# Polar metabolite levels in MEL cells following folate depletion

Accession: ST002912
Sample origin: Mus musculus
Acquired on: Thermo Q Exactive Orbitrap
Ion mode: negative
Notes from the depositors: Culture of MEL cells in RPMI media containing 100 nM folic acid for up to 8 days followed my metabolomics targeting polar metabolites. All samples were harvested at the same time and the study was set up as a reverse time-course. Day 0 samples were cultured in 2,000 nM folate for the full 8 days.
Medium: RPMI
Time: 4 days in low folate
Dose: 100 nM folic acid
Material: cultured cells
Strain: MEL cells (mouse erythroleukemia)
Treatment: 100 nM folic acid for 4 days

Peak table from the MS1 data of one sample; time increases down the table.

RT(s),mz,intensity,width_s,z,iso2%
724,212.977,2.2e4,9,-,-
725,518.959,3.4e5,14,-,-
726,258.976,2.5e5,16,2,-
726,265.468,7.2e4,14,-,-
726,594.928,6.2e4,9,-,-
726,168.082,4.6e4,72,-,-
726,200.987,3.9e4,12,-,-
726,516.447,3.0e4,7,-,-
728,323.030,4.8e5,16,-,-
728,272.993,4.5e5,14,-,-
728,111.020,3.4e5,16,-,-
728,526.913,3.0e5,19,1,-
728,123.902,2.5e5,142,-,-
728,505.433,2.3e5,10,1,-
728,522.943,1.7e5,16,-,-
728,482.999,1.1e5,14,-,-
728,264.953,8.7e4,33,-,-
728,281.973,8.5e4,12,-,-
728,417.023,8.5e4,14,-,-
728,519.960,8.3e4,14,-,-
728,512.922,8.2e4,10,2,-
728,264.943,7.6e4,12,-,-
728,500.962,7.3e4,10,-,-
728,542.929,7.1e4,12,-,-
728,505.460,6.5e4,5,-,-
728,542.890,6.2e4,16,-,-
728,398.957,5.9e4,12,-,-
728,267.439,4.7e4,14,-,-
728,520.957,4.4e4,14,-,-
728,490.949,3.6e4,14,-,-
728,516.425,2.3e4,14,-,-
729,511.946,3.3e4,12,2,-
730,101.025,4.7e5,71,-,-
730,520.909,4.3e5,14,-,-
730,117.020,4.0e5,188,-,-
730,421.961,3.1e5,12,2,-
730,392.905,2.5e5,16,-,-
730,200.994,2.0e5,16,-,-
730,174.938,1.4e5,14,-,-
730,240.978,1.3e5,14,-,-
730,302.967,1.2e5,14,-,-
730,564.954,1.2e5,12,-,-
730,253.463,1.2e5,14,-,-
730,359.990,1.1e5,14,-,-
730,259.951,1.0e5,14,-,-
730,844.936,1.0e5,14,-,-
730,501.936,9.9e4,9,-,-
730,158.926,9.5e4,14,-,-
730,299.957,9.1e4,16,-,-
730,515.924,8.4e4,9,1,-
730,306.998,7.9e4,12,-,-
730,252.915,6.6e4,12,-,-
730,376.937,6.3e4,12,-,-
730,535.884,6.3e4,12,-,-
730,432.952,5.6e4,9,-,-
730,553.921,5.5e4,12,-,-
730,304.983,5.3e4,12,-,-
730,168.013,4.9e4,49,-,-
730,154.015,4.9e4,28,-,-
730,603.904,4.5e4,9,-,-
730,230.459,4.3e4,9,-,-
730,241.012,3.8e4,23,-,-
733,360.972,3.7e5,21,-,-
733,414.973,2.9e5,16,-,-
733,196.924,2.8e5,9,-,-
733,436.957,2.2e5,14,-,-
733,98.967,1.4e5,203,-,-
733,436.942,1.1e5,16,-,-
733,138.971,1.0e5,23,-,-
733,144.981,9.7e4,16,-,-
733,335.990,9.3e4,19,3,-
733,136.940,7.4e4,12,-,-
733,360.960,7.2e4,14,-,-
733,101.061,6.4e4,111,-,-
733,409.045,6.3e4,9,-,-
733,359.956,6.2e4,9,-,-
733,504.893,4.4e4,14,-,-
733,123.057,4.1e4,63,-,-
733,362.052,3.9e4,19,-,-
735,85.030,4.5e5,14,-,-
735,437.927,3.5e5,16,1,18
735,98.956,2.3e5,16,-,-
735,391.034,1.9e5,12,-,-
735,218.459,1.7e5,16,-,-
735,602.899,1.3e5,9,-,-
735,152.918,1.0e5,14,-,-
735,211.002,9.8e4,21,-,-
735,358.961,8.6e4,12,-,-
735,169.493,8.3e4,19,-,-
735,228.967,8.2e4,12,-,-
735,696.964,7.3e4,12,-,-
735,114.996,7.1e4,14,-,-
735,95.006,7.1e4,9,-,-
735,167.992,6.0e4,16,-,-
735,458.939,5.1e4,12,-,-
735,145.000,5.0e4,14,-,-
735,97.960,3.4e4,9,-,-
737,87.009,4.6e5,14,-,-
737,118.942,2.5e5,14,-,-
737,246.978,1.3e5,14,-,-
737,126.989,1.2e5,14,-,-
737,169.000,9.1e4,14,-,-
737,216.910,8.2e4,9,-,-
737,310.970,7.8e4,9,-,-
737,358.056,6.1e4,12,-,-
737,310.957,6.0e4,9,-,-
737,156.067,4.3e4,100,-,-
737,250.987,4.2e4,28,-,-
740,371.976,4.0e5,28,-,-
740,217.017,3.7e5,19,-,-
740,375.039,2.6e5,14,-,-
740,213.002,2.2e5,16,-,-
740,191.032,2.2e5,21,-,-
740,190.932,1.8e5,16,-,-
740,190.950,1.5e5,21,-,-
740,296.991,1.3e5,21,-,-
740,252.982,1.2e5,12,-,-
740,296.998,1.1e5,19,-,-
740,216.020,9.3e4,16,-,-
740,125.900,7.3e4,35,-,-
740,134.048,6.8e4,74,-,-
740,130.999,3.8e4,16,-,-
740,144.067,3.6e4,111,-,-
740,359.463,3.3e4,9,-,-
740,144.031,3.0e4,23,-,-
740,263.977,2.8e4,16,-,-
742,75.009,1.3e5,201,-,-
742,234.984,5.5e4,9,-,-
742,190.991,4.0e4,9,-,-
742,157.051,3.3e4,100,-,-
743,504.442,4.0e4,7,-,-
743,505.438,2.6e4,11,-,-
744,450.950,1.6e5,30,1,-
744,264.976,1.5e5,16,-,-
744,230.530,6.8e4,9,-,-
744,493.455,6.6e4,9,-,-
744,205.036,6.4e4,19,-,-
744,127.898,5.1e4,42,-,-
744,449.953,4.3e4,26,-,-
744,528.961,4.0e4,16,-,-
744,336.329,3.5e4,128,-,-
744,154.051,3.0e4,9,-,-
744,220.179,2.5e4,9,-,-
747,183.997,1.7e5,19,-,-
747,301.532,1.6e5,14,-,-
747,521.959,1.4e5,16,-,-
747,492.963,9.4e4,12,-,-
747,365.038,7.7e4,19,-,-
747,299.465,6.4e4,12,-,-
747,259.459,5.1e4,12,-,-
747,504.448,4.9e4,6,-,-
747,114.937,3.4e4,54,-,-
747,72.970,3.4e4,134,-,-
747,102.020,2.7e4,184,-,-
747,130.015,2.5e4,14,-,-
747,185.112,2.2e4,16,-,-
749,252.469,4.2e5,16,2,-
749,260.475,2.9e5,16,2,-
749,525.929,1.2e5,16,1,19
749,191.090,7.6e4,14,-,-
749,537.936,7.2e4,12,-,-
749,281.481,6.5e4,12,-,-
749,519.925,6.0e4,13,-,-
749,190.936,4.8e4,9,-,-
749,261.475,4.2e4,9,-,-
749,541.906,3.5e4,14,-,-
749,421.469,3.4e4,12,-,-
749,90.028,3.1e4,79,-,-
749,146.025,2.5e4,16,-,-
751,278.999,6.1e4,54,-,-
751,322.046,5.5e4,23,-,-
751,242.962,4.1e4,187,-,-
751,626.056,3.8e4,9,-,-
751,110.036,3.1e4,28,-,-
751,547.912,3.0e4,9,-,-
751,423.982,2.8e4,14,-,-
751,118.999,2.8e4,23,-,-
751,282.253,2.3e4,9,-,-
751,173.082,2.3e4,14,-,-
754,96.978,1.9e5,54,-,-
754,500.973,6.9e4,28,-,-
754,399.011,4.7e4,16,-,-
754,248.974,2.5e4,26,-,-
756,125.900,8.1e4,21,-,-
756,154.999,5.2e4,49,-,-
756,385.064,4.1e4,43,-,-
756,260.968,4.1e4,14,-,-
756,93.035,3.2e4,176,-,-
759,319.032,5.9e4,26,-,-
759,175.033,3.6e4,16,-,-
759,402.274,2.8e4,16,-,-
759,346.057,2.2e4,21,-,-
761,191.109,4.9e4,12,-,-
761,336.900,3.7e4,213,-,-
761,131.083,3.5e4,16,-,-
763,176.029,4.3e5,41,1,-
763,247.010,2.1e5,14,-,-
763,189.005,7.9e4,16,-,-
763,422.089,6.5e4,12,-,-
763,132.868,4.6e4,19,-,-
763,142.999,4.3e4,24,-,-
763,429.022,3.9e4,16,-,-
763,310.903,3.3e4,21,-,-
763,72.993,3.0e4,50,-,-
763,350.894,2.5e4,14,-,-
763,76.992,2.4e4,19,-,-
763,170.083,2.4e4,130,-,-
763,328.060,2.2e4,57,-,-
766,258.922,9.6e4,314,-,-
766,160.950,6.2e4,119,-,-
766,194.992,2.4e4,14,-,-
766,102.028,2.3e4,89,-,-
766,426.893,2.1e4,12,-,-
768,349.043,4.4e5,16,1,-
768,410.916,2.3e5,21,1,16
768,105.936,1.0e5,175,-,-
768,410.928,6.7e4,21,-,-
768,168.013,3.6e4,263,-,-
768,235.171,2.8e4,147,-,-
768,252.054,2.7e4,14,-,-
768,312.173,2.7e4,87,-,-
768,166.015,2.5e4,73,-,-
770,85.030,4.2e5,19,-,-
770,276.984,1.9e5,14,-,-
770,154.966,1.1e5,16,-,-
770,354.962,9.5e4,16,-,-
770,229.012,7.5e4,35,-,-
770,73.030,6.3e4,23,-,-
770,275.987,5.3e4,14,-,-
770,168.082,4.7e4,396,-,-
770,288.950,4.5e4,103,-,-
770,197.959,4.3e4,280,-,-
770,94.978,3.9e4,14,-,-
770,131.024,2.8e4,14,-,-
770,163.113,2.6e4,14,-,-
770,175.062,2.6e4,163,-,-
770,233.155,2.5e4,16,-,-
770,99.020,2.4e4,12,-,-
770,424.953,2.3e4,12,-,-
770,116.935,2.3e4,12,-,-
773,125.900,5.9e4,16,-,-
773,219.052,2.3e4,33,-,-
775,338.050,1.3e5,18,-,-
775,152.535,2.3e4,23,-,-
775,162.961,2.2e4,18,-,-
777,90.972,4.5e5,24,-,-
777,197.987,1.5e5,19,-,-
777,78.959,9.9e4,16,-,-
777,211.002,8.2e4,39,-,-
777,351.058,8.1e4,30,-,-
777,326.044,7.3e4,13,-,-
777,253.003,4.9e4,31,-,-
777,210.973,4.7e4,113,-,-
777,276.933,4.7e4,263,-,-
777,307.066,4.5e4,13,-,-
777,203.050,3.9e4,11,-,-
777,207.013,3.1e4,202,-,-
777,130.999,3.0e4,20,-,-
777,173.083,2.7e4,139,-,-
777,100.004,2.2e4,42,-,-
777,364.987,2.1e4,12,-,-
780,367.053,2.2e5,46,1,-
780,272.973,1.2e5,16,-,-
780,356.977,7.4e4,51,-,-
780,170.997,5.8e4,162,-,-
780,175.033,4.0e4,15,-,-
780,117.056,3.4e4,53,-,-
780,326.189,3.4e4,223,-,-
780,187.098,3.4e4,74,-,-
780,163.062,3.2e4,166,-,-
780,118.999,2.6e4,27,-,-
780,191.108,2.6e4,33,-,-
780,177.041,2.5e4,41,-,-
780,169.062,2.4e4,15,-,-
780,568.938,2.4e4,17,-,-
782,524.984,2.4e5,15,1,-
782,546.954,2.1e5,18,1,18
782,390.983,9.4e4,70,-,-
782,312.009,7.1e4,59,-,-
782,370.022,4.5e4,14,-,-
782,137.941,2.9e4,61,-,-
782,383.048,2.8e4,48,-,-
782,144.031,2.4e4,104,-,-
782,314.007,2.3e4,20,-,-
784,163.113,2.7e4,16,-,-
784,256.903,2.3e4,22,-,-
784,323.030,2.1e4,15,-,-
785,220.505,6.9e4,14,-,-
785,260.489,3.8e4,13,-,-
785,261.988,3.7e4,16,-,-
785,211.098,2.8e4,131,-,-
785,164.984,2.7e4,218,-,-
787,565.936,2.2e5,17,1,16
787,78.959,1.5e5,16,-,-
787,532.969,1.2e5,12,1,-
787,587.918,4.8e4,19,-,-
787,533.471,3.8e4,13,2,-
787,309.174,3.4e4,182,-,-
787,603.895,2.8e4,16,-,-
787,257.968,2.6e4,66,-,-
787,277.145,2.6e4,54,-,-
787,249.026,2.4e4,10,-,-
788,442.019,4.4e5,15,1,-
788,272.472,2.4e5,12,1,-
788,559.933,1.8e5,13,1,-
788,362.052,1.4e5,15,-,-
788,581.914,7.1e4,17,-,-
788,463.988,6.5e4,13,1,28
788,125.900,5.9e4,16,-,-
788,289.011,5.2e4,14,-,-
788,601.012,5.1e4,16,-,-
788,554.948,4.9e4,10,2,-
788,562.934,3.9e4,16,-,-
788,544.455,3.7e4,13,-,-
788,551.943,3.5e4,9,-,-
788,561.492,3.4e4,10,-,-
788,231.490,3.1e4,12,-,-
788,599.913,2.8e4,13,-,-
788,279.462,2.7e4,9,-,-
788,138.971,2.7e4,17,-,-
788,603.977,2.2e4,10,-,-
788,573.926,2.2e4,6,-,-
789,244.047,4.2e4,12,-,-
791,220.179,2.9e4,87,-,-
791,641.934,2.8e4,16,-,-
791,155.072,2.2e4,146,-,-
792,116.983,3.5e5,23,-,-
794,101.025,3.5e5,8,-,-
794,158.994,4.0e4,28,-,-
794,498.511,2.6e4,9,-,-
795,475.051,8.1e4,14,-,-
795,386.931,5.2e4,15,-,-
795,296.883,4.5e4,92,-,-
795,408.901,3.5e4,18,-,-
795,497.032,2.4e4,15,-,-
797,136.965,1.6e5,6,-,-
797,240.872,4.4e4,23,-,-
797,361.043,3.7e4,15,-,-
798,125.900,5.5e4,21,-,-
798,238.871,3.9e4,18,-,-
798,234.873,3.3e4,18,-,-
798,175.033,3.0e4,35,-,-
798,154.976,2.4e4,35,-,-
798,239.872,2.1e4,23,-,-
800,174.017,3.1e5,127,-,-
800,96.978,1.5e5,35,-,-
800,259.468,5.1e4,14,-,-
800,248.974,2.2e4,98,-,-
802,497.974,4.3e4,15,-,-
802,519.943,2.9e4,14,-,-
802,233.155,2.3e4,254,-,-
803,312.997,4.6e4,14,-,-
803,237.872,2.8e4,20,-,-
805,136.965,4.7e5,14,-,-
805,336.879,5.4e4,14,-,-
805,365.038,4.5e4,15,-,-
805,94.978,3.4e4,29,-,-
805,205.000,2.9e4,34,-,-
805,85.013,2.5e4,80,-,-
806,142.999,8.4e4,21,-,-
806,314.909,4.0e4,14,-,-
806,176.936,4.0e4,57,-,-
811,105.020,1.8e5,31,-,-
811,377.501,3.8e4,29,2,-
812,366.516,2.5e4,26,-,-
812,158.945,2.4e4,61,-,-
812,442.964,2.1e4,48,-,-
814,347.027,8.4e4,24,1,-
817,122.968,1.4e5,116,-,-
818,132.868,1.2e5,30,-,-
818,339.201,5.8e4,235,1,-
820,134.865,6.7e4,30,-,-
820,125.900,5.9e4,15,-,-
820,136.864,4.0e4,25,-,-
821,279.471,1.0e5,18,2,-
821,559.951,4.1e4,18,1,-
824,101.025,3.1e5,27,-,-
824,228.933,6.2e4,60,-,-
824,537.980,6.0e4,16,-,-
826,94.993,2.5e5,141,-,-
826,153.113,1.8e5,21,-,-
826,175.033,2.8e4,65,-,-
826,306.168,2.6e4,18,-,-
827,145.099,1.2e5,21,-,-
827,238.021,4.3e4,60,-,-
827,228.994,3.6e4,57,-,-
827,210.932,3.6e4,57,-,-
828,244.907,2.8e4,57,-,-
830,204.914,6.0e4,60,-,-
830,194.941,3.1e4,61,-,-
830,294.905,2.3e4,42,-,-
831,209.010,1.3e5,12,-,-
831,188.940,1.0e5,64,-,-
831,175.017,2.5e4,27,-,-
833,516.968,5.3e4,18,-,-
834,226.997,1.0e5,75,-,-
834,208.935,6.5e4,153,-,-
834,298.915,5.6e4,63,-,-
834,125.900,5.5e4,18,-,-
836,268.965,2.5e4,24,-,-
